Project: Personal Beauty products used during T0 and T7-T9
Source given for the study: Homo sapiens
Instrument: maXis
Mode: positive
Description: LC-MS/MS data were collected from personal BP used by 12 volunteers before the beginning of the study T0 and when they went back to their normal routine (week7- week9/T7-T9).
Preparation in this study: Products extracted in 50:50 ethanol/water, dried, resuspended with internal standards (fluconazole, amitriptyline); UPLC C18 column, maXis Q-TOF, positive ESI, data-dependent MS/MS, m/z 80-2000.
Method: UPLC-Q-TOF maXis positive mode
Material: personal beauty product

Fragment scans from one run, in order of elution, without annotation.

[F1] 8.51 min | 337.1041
mz,intensity
337.1068,100
318.1686,17
310.9163,33
307.2221,21
243.8443,32
218.8707,16
184.8950,29
170.1500,43
168.0405,23
151.0737,29
139.1502,33
114.0928,21
109.1012,50

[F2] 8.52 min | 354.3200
mz,intensity
354.3198,100
333.3163,21
331.3044,68
324.3223,32
314.2943,33
313.2879,24
295.2845,24
241.2716,27
183.1180,28
129.0752,27
125.0306,26
118.0746,23
101.0433,54
99.0627,23
97.0998,25
96.0195,25
95.0180,33
78.0093,36

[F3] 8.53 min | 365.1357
mz,intensity
365.1375,100
329.8267,20
323.2456,45
310.1213,48
268.2718,20
235.0895,36
184.8870,14
158.9640,42
155.1473,82
98.9816,85

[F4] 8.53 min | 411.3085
mz,intensity
411.3031,100
391.2972,34
390.7783,38
389.8397,51
340.9082,25
328.1752,20
324.7807,35
322.1671,34
306.0875,69
284.8128,27
284.7323,34
259.8983,35
247.0305,42
231.2223,22
190.8982,39

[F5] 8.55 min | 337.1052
mz,intensity
337.1045,100
335.1957,36
335.1084,36
307.1321,10
300.6896,18
300.2003,52
298.3115,81
256.9075,27
256.2683,37
245.0787,31
190.8984,29

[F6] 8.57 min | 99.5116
mz,intensity
99.5125,75
97.0079,100
90.5045,28

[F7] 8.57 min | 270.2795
mz,intensity
270.2817,100
252.2637,39
203.0874,25
168.1749,32
161.0716,4
157.0874,33
134.9313,37

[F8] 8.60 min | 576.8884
mz,intensity
576.8869,100
574.4273,23
573.9077,15
565.8885,14
487.2824,14
485.3929,14
465.2531,17
413.2896,12
412.8492,16
405.3022,13
394.2365,14
375.1961,12
342.3524,12
178.9801,16
177.1100,11
166.0956,17
141.1697,11
133.0855,15

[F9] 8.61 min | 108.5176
mz,intensity
100.5144,85
99.5144,100
97.8221,99
97.0117,25

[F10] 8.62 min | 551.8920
mz,intensity
551.8911,100
543.8890,62
543.3856,69
538.5013,40
529.4927,68
527.9888,95
525.3655,39
417.7392,45
406.2471,53
358.2676,40
276.1526,42
223.0641,42
210.1163,40
184.8913,49
166.0878,40
158.9641,43
133.0839,66
90.0605,50

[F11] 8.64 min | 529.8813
mz,intensity
529.8804,100
525.2894,36
521.3715,51
518.9009,44
395.7234,34
395.2248,55
268.9525,29
226.9473,38
210.1219,40
196.9552,29
190.9053,34
177.1111,56
167.1783,39
155.1769,31
146.0988,33
133.0876,29
90.9777,29
89.0567,32

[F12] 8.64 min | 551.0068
mz,intensity
545.9490,38
540.4955,47
538.0488,47
537.0209,43
528.1116,39
527.9967,100
511.9909,49
481.4933,55
434.6712,41
352.9117,36
326.8222,36
298.1743,48
294.1339,38
264.9768,48
261.1495,44
232.1238,43
165.9314,37
117.9622,51

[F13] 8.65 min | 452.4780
mz,intensity
435.8616,46
434.2320,68
424.7153,51
414.8626,63
311.1792,53
304.9891,66
284.8092,63
256.0060,43
251.2413,54
242.2883,47
230.8776,43
229.2343,68
228.2631,47
228.2331,100
210.1133,55
201.2074,48
142.0946,54
80.9529,44

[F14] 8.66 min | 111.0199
mz,intensity
109.0174,55
108.8479,14
107.0078,27
106.0168,29
104.0690,11
102.8496,9
101.0110,25
100.0143,57
98.0084,21
97.0092,100
88.0040,27
87.0040,4
74.9391,30

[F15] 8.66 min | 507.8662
mz,intensity
499.3533,100
477.3318,44
469.4036,45
465.3851,43
443.7325,47
422.7201,50
373.2144,48
362.2227,48
358.2609,48
346.7948,47
305.1765,56
222.1532,45
210.1131,48
180.1065,41
177.1096,44
166.0876,50
144.0777,51
133.0869,80

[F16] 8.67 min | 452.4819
mz,intensity
452.4830,100
450.1669,35
435.3593,42
420.2734,41
414.2715,27
413.2649,31
407.3491,31
369.8064,34
330.8089,44
305.2459,37
289.2751,31
278.8220,32
256.2635,39
251.0521,43
219.1706,28
200.8578,41
162.9056,40
152.0011,40

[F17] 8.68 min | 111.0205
mz,intensity
111.0221,100
107.0140,77
101.0052,42
99.9451,75
98.0089,74
97.0116,22
88.0064,98

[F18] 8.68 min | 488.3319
mz,intensity
488.3344,100
486.3646,12
477.8556,14
471.3744,13
467.1626,14
443.7621,13
408.9559,14
347.0468,15
342.6905,18
332.8262,17
276.1663,18
267.2794,12
254.1486,15
188.1012,13
175.0995,14
166.0928,19
133.0900,13
129.9869,18

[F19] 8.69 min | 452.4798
mz,intensity
452.4807,100
435.3720,24
435.3306,17
414.2879,15
400.7918,20
351.1326,17
298.1674,15
256.2574,16
219.0177,16
190.0229,15
188.1203,22
165.0925,21
155.1100,15
146.0941,16
144.9980,16
114.0907,15
109.1012,20
89.0614,20

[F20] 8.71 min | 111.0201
mz,intensity
109.0161,100
106.0886,51
100.0127,98
97.0078,95
91.0100,22
88.0008,69

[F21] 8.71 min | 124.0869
mz,intensity
124.0878,100
107.0593,7

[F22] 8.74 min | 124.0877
mz,intensity
124.0864,100
121.8742,7

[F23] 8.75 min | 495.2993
mz,intensity
495.2990,100
493.5381,9
465.9736,9
453.3366,9
452.7189,11
452.4769,11
451.7465,10
424.7936,10
416.0787,10
407.9438,9
362.2233,12
312.8264,9
307.7906,10
302.8529,9
284.8263,11
141.9313,10
127.1468,13
101.0733,12

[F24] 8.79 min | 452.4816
mz,intensity
452.4818,100
450.3741,13
450.2433,22
413.8067,13
413.2597,19
391.7691,13
390.7703,16
388.7883,14
357.3024,13
326.3409,12
324.1861,15
303.8169,11
284.9066,17
256.2574,15
241.2313,14
216.9251,14
200.2021,21
178.9772,15

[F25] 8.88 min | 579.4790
mz,intensity
579.4729,100
577.3376,27
576.3874,29
569.3785,27
409.8127,29
382.4095,35
368.7256,30
354.8227,35
342.3373,29
312.2919,34
284.8126,30
262.9001,34
253.2905,35
190.9091,35
151.9399,34
133.0869,91
89.0576,27
85.1027,41

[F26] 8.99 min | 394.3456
mz,intensity
394.3445,100
391.8083,7
380.3286,11
350.7192,8
347.7953,9
337.8719,11
322.2489,11
309.7220,12
287.0952,8
282.8165,11
251.1593,10
222.9897,13
180.8678,7
168.0328,16
162.9158,15
158.9651,23
95.0886,12
80.9476,7

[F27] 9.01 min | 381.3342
mz,intensity
381.3333,100
379.3331,8
379.1589,3
377.9985,1
359.8322,8
359.2554,3
357.7347,5
340.1781,5
334.8132,4
309.9497,3
283.0474,7
281.7145,5
276.9566,5
264.9252,5
215.9191,7
185.8966,5
184.8897,5

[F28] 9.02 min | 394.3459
mz,intensity
394.3472,100
382.8258,27
378.3348,12
367.1966,16
353.8126,22
324.2721,16
323.2491,14
322.2545,13
284.1153,14
226.9496,16
174.9891,12
133.9285,9

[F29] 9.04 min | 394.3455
mz,intensity
394.3503,100
392.3241,11
373.2055,13
354.7966,8
354.3641,15
336.2260,13
322.2524,10
314.7560,9
250.1649,8
249.8065,9
226.9574,13
219.9750,18
217.0335,13
209.9174,12
190.0175,15
172.9909,12
150.0224,14
139.1104,11

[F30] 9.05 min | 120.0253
mz,intensity
111.0221,68
109.0224,100
101.9385,76
92.9471,38

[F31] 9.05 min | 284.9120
mz,intensity
281.9082,31
279.9042,43
271.9114,22
263.8942,28
262.9423,43
261.8935,100
256.8913,49
253.9049,31
251.9069,25
243.8878,23
238.8768,28
235.8963,24
233.8993,41
220.8748,26
202.8591,27
126.9687,24
118.9663,25
80.9459,20

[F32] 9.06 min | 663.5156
mz,intensity
663.5158,100
661.5302,9
644.5147,14
642.4142,11
546.6420,11
539.7477,11
526.3640,10
499.2251,16
494.7976,13
321.2365,11
309.2782,10
302.8200,14
293.2111,12
290.1486,11
256.9646,11
173.1558,12
168.0415,10
91.8903,12

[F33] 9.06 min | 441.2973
mz,intensity
439.2995,55
431.2591,63
423.3281,51
399.8018,53
387.1205,63
370.8208,62
352.8038,37
328.1645,45
318.9886,42
288.9883,43
277.9104,69
216.9282,33
190.9367,60
188.0197,54
179.0678,46
153.0448,53
136.1161,35
90.9759,100

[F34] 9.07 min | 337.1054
mz,intensity
337.1035,100
334.1371,8
333.8792,18
321.3149,15
288.8734,19
280.1452,14
261.2912,7
258.8322,28
188.8165,11
187.0750,25
180.9161,19
168.0330,16
133.9308,17
121.1073,28
98.1034,31
95.0848,24
90.9797,4

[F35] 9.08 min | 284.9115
mz,intensity
281.0476,43
279.9139,45
263.8924,52
262.8981,45
261.8917,99
246.8962,34
244.1767,37
243.8817,100
238.8813,55
235.8965,33
230.8899,38
220.8665,32
215.8965,32
212.8773,30
204.8760,30
194.8851,30
192.1886,35
186.8792,41

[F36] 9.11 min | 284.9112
mz,intensity
283.2280,51
281.9113,41
277.9036,36
267.1950,35
261.9598,36
261.8966,100
251.9414,35
243.8909,32
235.8949,44
233.9014,81
232.8575,44
220.8664,66
217.0775,35
216.9252,44
192.8727,43
136.0418,35
126.9653,51
98.9645,54

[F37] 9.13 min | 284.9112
mz,intensity
281.9015,33
280.9069,70
279.9094,90
262.8982,43
261.8983,76
251.9100,44
243.8849,42
240.8642,42
238.8789,100
235.8989,44
230.8688,55
228.8932,42
220.8606,38
219.2034,43
217.1098,52
202.8664,49
192.8728,42
111.1122,58

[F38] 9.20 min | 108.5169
mz,intensity
98.0167,100
76.9365,79

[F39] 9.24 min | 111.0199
mz,intensity
100.0146,98
99.0389,12
97.0077,100

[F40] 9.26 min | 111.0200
mz,intensity
109.0057,100
100.9573,58
100.0087,71
97.0077,90
88.0027,81

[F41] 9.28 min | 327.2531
mz,intensity
327.2523,100
293.0951,24
281.9213,21
280.8975,49
279.9088,19
262.0757,21
260.0777,33
256.8966,33
228.8914,20
203.0192,20
190.9861,29
173.0119,23
158.9644,19
147.0110,23
132.9501,21
130.9975,17
128.1148,28
127.1133,40

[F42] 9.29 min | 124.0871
mz,intensity
124.2108,3
124.0868,100
124.0372,22
123.0914,11

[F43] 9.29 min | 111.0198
mz,intensity
111.0193,39
109.0193,45
106.0161,50
105.9290,13
101.0093,43
100.0148,57
98.0070,100
97.0108,85

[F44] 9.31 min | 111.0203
mz,intensity
111.0191,35
109.0215,34
106.0139,64
101.1352,19
101.0113,33
100.0108,34
98.0050,34
97.0082,70
88.0032,100
78.9939,26

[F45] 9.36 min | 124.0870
mz,intensity
124.0872,100
107.0593,4

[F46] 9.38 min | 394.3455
mz,intensity
394.3455,100
353.8576,11
323.7963,12
322.2639,8
322.2542,7
308.2373,8
282.2235,8
281.9883,7
267.2049,9
259.9272,10
238.8814,10
226.9532,10
168.0330,9
158.9666,10
107.9643,12
95.0189,10
90.9797,12
89.0596,10

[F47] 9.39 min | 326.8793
mz,intensity
325.2790,45
279.9082,35
268.2654,39
263.8868,39
261.8930,38
251.9195,35
245.8801,55
244.8949,39
243.8973,83
240.8827,40
235.9041,36
233.9084,35
217.8907,38
216.9194,41
192.8976,39
162.9135,35
158.9653,100
90.9778,35

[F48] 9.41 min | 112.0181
mz,intensity
106.0108,93
102.0369,74
100.0108,82
98.0050,100
97.0078,89

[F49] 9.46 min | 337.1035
mz,intensity
337.1069,100
319.2827,43
318.1754,43
295.1779,47
294.9389,53
293.1866,43
198.8595,36
190.9006,36
156.1292,61
82.9433,47
81.1086,16

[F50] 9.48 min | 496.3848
mz,intensity
496.3879,100
494.5701,15
493.2070,10
460.7785,9
402.7926,10
402.3459,12
379.8562,9
371.0889,9
299.3498,9
287.8303,11
285.8169,9
284.8162,21
266.2698,9
261.9375,9
197.0168,9
188.9968,13
185.8859,9
90.9778,11

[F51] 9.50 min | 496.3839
mz,intensity
496.3851,100
494.5691,32
494.3507,18
477.4102,16
457.3407,22
451.3600,18
384.7690,15
336.7948,17
326.8761,14
285.8028,16
284.8126,25
259.2671,15
209.1059,16
190.8995,16
184.8910,15
158.9626,15
158.9438,14
85.1009,24

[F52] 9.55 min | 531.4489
mz,intensity
531.4518,46
529.3661,100
491.4023,40
473.5002,50
384.7845,50
365.0016,44
362.9194,40
352.7974,40
325.8130,42
324.8126,39
286.8156,35
284.8091,45
226.9552,60
196.8631,35
192.9084,40
188.9337,37
90.9758,34
80.9458,35

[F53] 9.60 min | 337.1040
mz,intensity
337.1031,100
335.1840,15
321.3108,19
319.0058,18
313.8182,4
313.0580,11
285.0540,13
269.8432,18
218.8676,3
198.8736,19
198.8120,8
189.7981,15
165.9185,20
127.9819,22
89.0613,24

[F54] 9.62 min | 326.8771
mz,intensity
284.8058,22
281.9111,22
269.1579,24
263.8913,10
261.8962,21
238.8841,17
235.9160,25
234.8973,18
233.8992,18
220.8633,24
217.8805,34
215.8868,28
210.8833,18
190.9036,19
159.9957,9
158.9636,33
158.8736,14
90.9782,100

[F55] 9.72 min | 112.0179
mz,intensity
100.0108,91
97.0058,100

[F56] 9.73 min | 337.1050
mz,intensity
337.1051,100
335.3626,14
335.1952,33
335.1224,17
319.2796,7
268.2652,25
267.7282,29
267.2697,19
107.9642,7
90.9778,14

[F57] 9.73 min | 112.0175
mz,intensity
109.0867,16
109.0173,100
108.9559,18
108.0138,56
101.0113,58
100.9573,36
100.0087,47
99.9471,43
98.0069,40
90.0001,29
88.9995,47
88.0045,18

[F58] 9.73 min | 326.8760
mz,intensity
325.3205,72
325.2680,48
325.2285,60
294.7891,49
287.9043,50
279.9033,54
269.8728,48
263.8975,44
261.8911,100
243.8816,41
228.8944,62
215.8928,76
192.8781,49
158.9639,76
147.1147,42
120.0921,42
115.9628,46
90.9749,51

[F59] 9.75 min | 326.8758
mz,intensity
325.2409,27
287.9077,19
286.8427,22
284.9134,24
281.8996,20
279.9057,43
263.8962,36
261.8964,66
243.8868,27
235.8918,19
234.1151,20
233.9181,32
195.9438,17
192.8782,22
168.0406,24
158.9627,51
90.9791,100
82.9524,24

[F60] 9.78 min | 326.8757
mz,intensity
319.9368,27
302.0002,25
286.9401,31
284.9102,25
271.1870,33
263.8849,23
245.8786,29
240.8700,30
235.8946,25
228.1188,29
225.7500,31
215.8897,33
202.8689,28
184.8976,25
158.9630,82
135.1227,26
90.9783,100
79.9899,45

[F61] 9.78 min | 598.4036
mz,intensity
598.4106,100
595.9175,51
594.7631,36
587.8937,38
470.3603,36
463.3674,40
418.2585,32
386.2325,34
362.9214,37
355.2882,48
327.2498,36
255.2462,43
228.9573,49
182.8650,57
170.9963,43
151.1469,32
140.0638,43
90.9796,60

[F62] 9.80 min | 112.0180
mz,intensity
110.1314,41
110.0105,60
107.0099,85
100.0130,100

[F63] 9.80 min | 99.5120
mz,intensity
99.5195,100

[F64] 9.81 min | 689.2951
mz,intensity
687.4570,20
638.8962,22
605.6288,26
602.7214,20
549.1587,20
547.3061,20
522.3851,28
521.3758,100
429.7695,22
423.7735,20
410.7588,23
327.7932,27
284.8188,22
273.9440,25
226.9482,26
218.9235,22
181.9522,21
96.0876,20

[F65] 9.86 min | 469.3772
mz,intensity
469.3755,31
467.5414,100
467.4302,39
467.3673,25
466.3821,23
464.2208,20
388.8126,22
354.8006,27
352.8043,25
330.9799,37
271.2271,32
252.8736,22
242.0353,28
216.9139,29
193.1409,26
190.9068,34
184.8981,29
97.0295,24

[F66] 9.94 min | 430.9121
mz,intensity
429.3120,15
429.2859,11
417.0599,7
391.3439,10
363.9311,11
362.9350,11
344.1602,15
318.8780,7
312.2987,14
294.9492,9
228.9603,11
227.9485,19
227.2429,13
226.9509,100
184.8882,13
182.8945,12
158.9631,38
90.9763,23

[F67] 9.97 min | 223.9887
mz,intensity
202.9957,19
201.9759,21
200.9985,18
200.9712,100
184.9844,48
179.9767,25
177.9566,19
161.9671,87
159.9715,42
156.9773,33
155.9734,21
143.9605,58
140.9970,25
140.9662,25
139.9908,22
117.9783,22
116.9702,48
114.9565,58

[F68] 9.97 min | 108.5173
mz,intensity
101.0091,8
99.8893,4
98.0131,100
97.9556,2
97.9359,6
97.0134,6
96.0115,4
90.9738,5
89.0091,8
87.0040,7
86.0073,7
80.9314,5

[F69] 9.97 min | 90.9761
mz,intensity
89.0218,7
89.0013,14
88.0222,100
88.0041,28
84.0003,9
80.0165,7
80.0005,6
79.0173,46
77.0359,5
74.9373,4

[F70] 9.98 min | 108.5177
mz,intensity
104.0669,6
99.9728,9
99.0091,9
98.0130,100
96.0091,73
90.9340,9
89.9603,11
89.0098,17
87.0042,51
86.0079,12
81.9414,10
77.9968,6

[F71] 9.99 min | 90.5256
mz,intensity
89.0219,16
89.0031,4
88.1238,7
88.0227,100
88.0014,47
87.0012,16
81.9360,11
81.0137,17
79.0170,46

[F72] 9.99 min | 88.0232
mz,intensity
86.0064,100
84.9438,59
80.9439,21
78.9973,61
78.0003,61
74.9993,52
74.9385,49

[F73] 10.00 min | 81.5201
mz,intensity
79.0189,100

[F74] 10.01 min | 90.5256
mz,intensity
89.0006,17
88.0903,6
88.0229,100
88.0039,23
87.0038,88
80.0308,13
79.0172,38
77.9970,26

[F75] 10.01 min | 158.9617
mz,intensity
158.9603,11
153.9547,21
148.9746,12
146.9606,21
142.0969,10
141.9586,100
135.9447,18
133.9881,13
131.9747,22
128.9509,43
128.8357,9
117.9341,12
115.9626,10
113.9662,36
112.9560,8
110.9549,11
106.9913,13
97.9683,65

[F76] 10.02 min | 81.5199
mz,intensity
79.3511,7
79.0174,100

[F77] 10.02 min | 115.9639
mz,intensity
115.9622,100
113.9600,41
113.9399,39
106.9420,37
104.0243,21
98.9597,33
97.9930,35
97.9556,44
88.9319,43
83.9912,43
83.9348,34
